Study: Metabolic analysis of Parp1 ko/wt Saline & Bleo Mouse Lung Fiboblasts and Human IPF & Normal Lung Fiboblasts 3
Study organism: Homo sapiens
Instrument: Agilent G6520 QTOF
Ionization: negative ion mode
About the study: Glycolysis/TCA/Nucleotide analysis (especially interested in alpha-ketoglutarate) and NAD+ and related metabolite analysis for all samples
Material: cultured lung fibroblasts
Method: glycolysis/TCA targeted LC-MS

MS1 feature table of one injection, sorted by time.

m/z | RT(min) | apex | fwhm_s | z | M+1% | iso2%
165.075 | 6.42 | 1.8e3 | 7 | - | - | -
251.160 | 6.42 | 1.0e3 | 10 | - | - | -
331.189 | 6.44 | 1.2e3 | 25 | - | - | -
176.044 | 6.45 | 1.4e3 | 20 | - | - | -
197.022 | 6.45 | 1.1e3 | 24 | - | - | -
221.067 | 6.45 | 9.6e2 | 18 | - | - | -
223.137 | 6.45 | 8.8e2 | 36 | - | - | -
540.179 | 6.45 | 8.7e2 | 15 | - | - | -
223.018 | 6.45 | 8.2e2 | 13 | - | - | -
643.287 | 6.47 | 1.9e3 | 70 | - | - | -
249.145 | 6.47 | 1.6e3 | 46 | - | - | -
198.079 | 6.47 | 9.7e2 | 13 | - | - | -
129.091 | 6.49 | 1.4e3 | 43 | - | - | -
602.253 | 6.49 | 1.0e3 | 8 | - | - | -
347.009 | 6.49 | 1.0e3 | 74 | - | - | -
221.119 | 6.49 | 8.2e2 | 13 | - | - | -
369.225 | 6.50 | 9.5e2 | 14 | - | - | -
330.195 | 6.52 | 1.8e3 | 25 | - | - | -
247.040 | 6.52 | 1.5e3 | 95 | - | - | -
688.250 | 6.54 | 2.2e3 | 74 | - | - | -
796.245 | 6.54 | 1.5e3 | 64 | - | - | -
707.308 | 6.54 | 1.1e3 | 71 | - | - | -
663.317 | 6.54 | 8.7e2 | 20 | 1 | 62 | -
221.061 | 6.54 | 8.4e2 | 14 | - | - | -
217.011 | 6.55 | 3.1e3 | 11 | - | - | -
352.082 | 6.55 | 1.0e3 | 62 | - | - | -
268.104 | 6.55 | 9.8e2 | 30 | - | - | -
602.241 | 6.57 | 8.7e2 | 16 | - | - | -
180.058 | 6.57 | 7.6e2 | 15 | - | - | -
88.040 | 6.59 | 2.2e3 | 79 | - | - | -
598.305 | 6.59 | 1.6e3 | 72 | - | - | -
497.128 | 6.59 | 7.8e2 | 37 | - | - | -
708.300 | 6.60 | 1.1e3 | 33 | 1 | 46 | -
173.113 | 6.60 | 8.5e2 | 12 | - | - | -
689.259 | 6.60 | 8.1e2 | 32 | - | - | -
451.089 | 6.62 | 1.6e3 | 68 | - | - | -
193.053 | 6.62 | 1.5e3 | 16 | - | - | -
151.042 | 6.62 | 1.4e3 | 36 | - | - | -
550.179 | 6.62 | 1.1e3 | 12 | - | - | -
134.894 | 6.64 | 8.9e2 | 45 | - | - | -
341.109 | 6.65 | 8.9e2 | 33 | - | - | -
512.323 | 6.65 | 7.7e2 | 18 | - | - | -
175.093 | 6.67 | 2.1e3 | 26 | - | - | -
539.158 | 6.67 | 1.7e3 | 4 | - | - | -
690.249 | 6.72 | 1.6e3 | 77 | - | - | -
575.161 | 6.74 | 1.2e3 | 13 | - | - | -
595.287 | 6.74 | 1.1e3 | 82 | - | - | -
608.319 | 6.75 | 3.4e3 | 33 | 1 | 40 | 17
573.283 | 6.75 | 1.0e3 | 16 | - | - | -
319.224 | 6.75 | 1.0e3 | 16 | - | - | -
453.177 | 6.75 | 7.5e2 | 18 | - | - | -
199.170 | 6.77 | 8.2e2 | 9 | - | - | -
341.105 | 6.77 | 8.0e2 | 8 | - | - | -
390.197 | 6.79 | 2.1e3 | 53 | - | - | -
193.051 | 6.80 | 1.4e3 | 8 | - | - | -
319.095 | 6.80 | 1.1e3 | 21 | - | - | -
897.018 | 6.80 | 9.2e2 | 88 | - | - | -
244.086 | 6.80 | 9.0e2 | 9 | - | - | -
393.223 | 6.80 | 8.6e2 | 18 | - | - | -
334.209 | 6.82 | 2.7e3 | 73 | - | - | -
233.119 | 6.82 | 2.6e3 | 52 | - | - | -
171.135 | 6.82 | 2.1e3 | 82 | - | - | -
261.060 | 6.82 | 1.9e3 | 19 | - | - | -
959.980 | 6.82 | 1.7e3 | 6 | - | - | -
271.207 | 6.82 | 1.6e3 | 31 | - | - | -
296.135 | 6.82 | 1.3e3 | 11 | - | - | -
151.045 | 6.82 | 1.1e3 | 21 | - | - | -
1007.998 | 6.82 | 9.4e2 | 24 | - | - | -
357.931 | 6.82 | 8.3e2 | 17 | - | - | -
159.101 | 6.84 | 1.1e3 | 26 | - | - | -
251.160 | 6.85 | 1.1e3 | 6 | - | - | -
198.081 | 6.85 | 9.4e2 | 13 | - | - | -
788.312 | 6.85 | 8.6e2 | 28 | - | - | -
165.978 | 6.87 | 3.1e3 | 32 | - | - | -
377.231 | 6.87 | 1.3e3 | 39 | - | - | -
769.505 | 6.87 | 8.2e2 | 23 | - | - | -
244.081 | 6.89 | 9.0e2 | 13 | - | - | -
649.235 | 6.90 | 1.2e3 | 25 | 1 | 54 | -
235.180 | 6.90 | 8.2e2 | 9 | - | - | -
305.015 | 6.92 | 1.3e3 | 9 | - | - | -
193.053 | 6.92 | 1.2e3 | 15 | - | - | -
483.269 | 6.92 | 9.6e2 | 44 | - | - | -
133.015 | 6.94 | 1.1e3 | 30 | - | - | -
451.094 | 6.94 | 8.3e2 | 21 | - | - | -
241.216 | 6.95 | 1.8e3 | 61 | - | - | -
316.275 | 6.97 | 9.4e2 | 5 | - | - | -
327.229 | 6.99 | 1.1e3 | 35 | - | - | -
391.205 | 6.99 | 1.0e3 | 76 | - | - | -
349.201 | 7.00 | 3.2e3 | 49 | - | - | -
92.025 | 7.00 | 1.6e3 | 44 | - | - | -
296.132 | 7.00 | 1.4e3 | 11 | - | - | -
282.248 | 7.02 | 1.2e3 | 16 | - | - | -
251.156 | 7.02 | 9.7e2 | 10 | - | - | -
174.991 | 7.02 | 9.3e2 | 81 | - | - | -
888.571 | 7.02 | 9.0e2 | 67 | - | - | -
482.118 | 7.04 | 2.9e3 | 51 | - | - | -
335.217 | 7.04 | 9.2e2 | 38 | - | - | -
498.288 | 7.04 | 8.2e2 | 54 | - | - | -
317.201 | 7.05 | 1.3e3 | 12 | - | - | -
416.220 | 7.05 | 1.0e3 | 20 | - | - | -
380.250 | 7.05 | 1.0e3 | 33 | - | - | -
304.235 | 7.05 | 9.8e2 | 49 | - | - | -
350.204 | 7.05 | 8.0e2 | 21 | - | - | -
374.168 | 7.07 | 1.7e3 | 38 | - | - | -
385.177 | 7.07 | 1.2e3 | 17 | - | - | -
319.227 | 7.07 | 1.0e3 | 33 | - | - | -
639.197 | 7.07 | 9.0e2 | 41 | 1 | 37 | -
61.988 | 7.09 | 1.8e3 | 40 | - | - | -
330.193 | 7.09 | 1.4e3 | 43 | - | - | -
331.189 | 7.09 | 1.1e3 | 42 | - | - | -
183.010 | 7.10 | 9.9e2 | 34 | - | - | -
243.082 | 7.12 | 3.3e3 | 25 | - | - | -
484.118 | 7.12 | 2.4e3 | 65 | 1 | 33 | -
237.095 | 7.12 | 1.2e3 | 13 | - | - | -
882.526 | 7.12 | 8.8e2 | 46 | - | - | -
881.517 | 7.12 | 7.7e2 | 23 | - | - | -
171.102 | 7.14 | 2.5e3 | 83 | - | - | -
176.989 | 7.14 | 9.2e2 | 177 | - | - | -
161.046 | 7.14 | 8.8e2 | 12 | - | - | -
890.589 | 7.14 | 7.7e2 | 63 | - | - | -
892.599 | 7.14 | 7.6e2 | 20 | - | - | -
176.045 | 7.15 | 1.3e3 | 30 | - | - | -
159.101 | 7.15 | 9.3e2 | 18 | - | - | -
175.091 | 7.17 | 1.9e3 | 17 | - | - | -
261.058 | 7.19 | 1.7e3 | 38 | - | - | -
299.003 | 7.19 | 9.6e2 | 34 | - | - | -
416.225 | 7.20 | 1.0e3 | 46 | - | - | -
198.084 | 7.20 | 7.5e2 | 8 | - | - | -
239.079 | 7.22 | 1.2e3 | 5 | - | - | -
319.091 | 7.22 | 8.5e2 | 22 | - | - | -
369.224 | 7.25 | 1.2e3 | 45 | - | - | -
892.608 | 7.27 | 7.5e2 | 8 | - | - | -
213.113 | 7.29 | 3.3e3 | 71 | 1 | 16 | -
346.144 | 7.29 | 8.1e2 | 27 | - | - | -
150.933 | 7.29 | 7.8e2 | 55 | - | - | -
151.047 | 7.29 | 7.5e2 | 23 | - | - | -
192.988 | 7.30 | 7.6e2 | 29 | - | - | -
199.169 | 7.32 | 1.1e3 | 23 | - | - | -
203.084 | 7.32 | 8.8e2 | 10 | - | - | -
242.219 | 7.34 | 7.6e2 | 12 | - | - | -
145.086 | 7.37 | 1.3e3 | 35 | - | - | -
860.542 | 7.40 | 1.2e3 | 49 | - | - | -
218.139 | 7.40 | 7.8e2 | 8 | - | - | -
419.222 | 7.42 | 1.9e3 | 30 | 1 | 27 | -
233.121 | 7.42 | 1.7e3 | 17 | - | - | -
175.094 | 7.44 | 2.3e3 | 19 | - | - | -
235.177 | 7.44 | 1.0e3 | 24 | - | - | -
176.043 | 7.45 | 1.3e3 | 57 | - | - | -
157.085 | 7.47 | 9.3e2 | 48 | - | - | -
154.948 | 7.47 | 8.6e2 | 5 | - | - | -
421.218 | 7.47 | 8.3e2 | 26 | - | - | -
208.074 | 7.49 | 1.2e3 | 15 | - | - | -
999.016 | 7.49 | 8.8e2 | 81 | - | - | -
213.114 | 7.50 | 1.7e3 | 9 | - | - | -
129.092 | 7.50 | 1.6e3 | 38 | - | - | -
282.251 | 7.50 | 9.1e2 | 30 | - | - | -
863.562 | 7.52 | 1.5e3 | 58 | - | - | -
159.101 | 7.52 | 9.4e2 | 30 | - | - | -
282.082 | 7.54 | 1.1e3 | 7 | - | - | -
1008.002 | 7.55 | 1.1e3 | 37 | - | - | -
387.018 | 7.55 | 7.5e2 | 52 | - | - | -
862.557 | 7.59 | 2.7e3 | 44 | - | - | -
143.106 | 7.59 | 1.6e3 | 70 | - | - | -
175.095 | 7.59 | 1.6e3 | 6 | - | - | -
271.206 | 7.59 | 1.4e3 | 49 | - | - | -
357.930 | 7.59 | 9.4e2 | 50 | - | - | -
573.291 | 7.59 | 7.7e2 | 19 | - | - | -
305.019 | 7.60 | 1.4e3 | 73 | - | - | -
693.970 | 7.60 | 1.4e3 | 98 | - | - | -
347.011 | 7.60 | 9.1e2 | 58 | - | - | -
828.985 | 7.60 | 8.6e2 | 80 | - | - | -
335.215 | 7.60 | 8.6e2 | 15 | - | - | -
1009.026 | 7.60 | 7.7e2 | 39 | - | - | -
261.060 | 7.62 | 1.9e3 | 18 | - | - | -
279.231 | 7.62 | 1.7e3 | 71 | - | - | -
271.084 | 7.62 | 8.2e2 | 27 | - | - | -
317.208 | 7.64 | 1.0e3 | 67 | - | - | -
861.543 | 7.64 | 8.4e2 | 44 | - | - | -
189.127 | 7.65 | 1.5e3 | 80 | - | - | -
172.958 | 7.65 | 9.5e2 | 33 | - | - | -
850.563 | 7.65 | 8.6e2 | 9 | - | - | -
193.052 | 7.67 | 1.6e3 | 45 | - | - | -
335.221 | 7.67 | 8.1e2 | 11 | - | - | -
239.076 | 7.69 | 1.1e3 | 29 | - | - | -
864.572 | 7.70 | 3.3e3 | 49 | 1 | 57 | -
867.593 | 7.72 | 1.4e3 | 33 | - | - | -
825.554 | 7.72 | 1.1e3 | 8 | - | - | -
540.140 | 7.72 | 9.1e2 | 35 | - | - | -
241.215 | 7.74 | 1.5e3 | 16 | - | - | -
868.602 | 7.74 | 1.3e3 | 38 | - | - | -
113.021 | 7.74 | 7.6e2 | 28 | - | - | -
724.504 | 7.75 | 8.0e2 | 17 | - | - | -
969.011 | 7.77 | 7.5e2 | 7 | - | - | -
794.535 | 7.79 | 9.3e2 | 24 | - | - | -
822.531 | 7.80 | 2.1e3 | 26 | 1 | 59 | -
826.553 | 7.80 | 1.2e3 | 49 | - | - | -
223.020 | 7.80 | 1.0e3 | 41 | - | - | -
866.589 | 7.82 | 2.6e3 | 32 | - | - | -
183.007 | 7.82 | 1.0e3 | 58 | - | - | -
208.069 | 7.82 | 9.9e2 | 13 | - | - | -
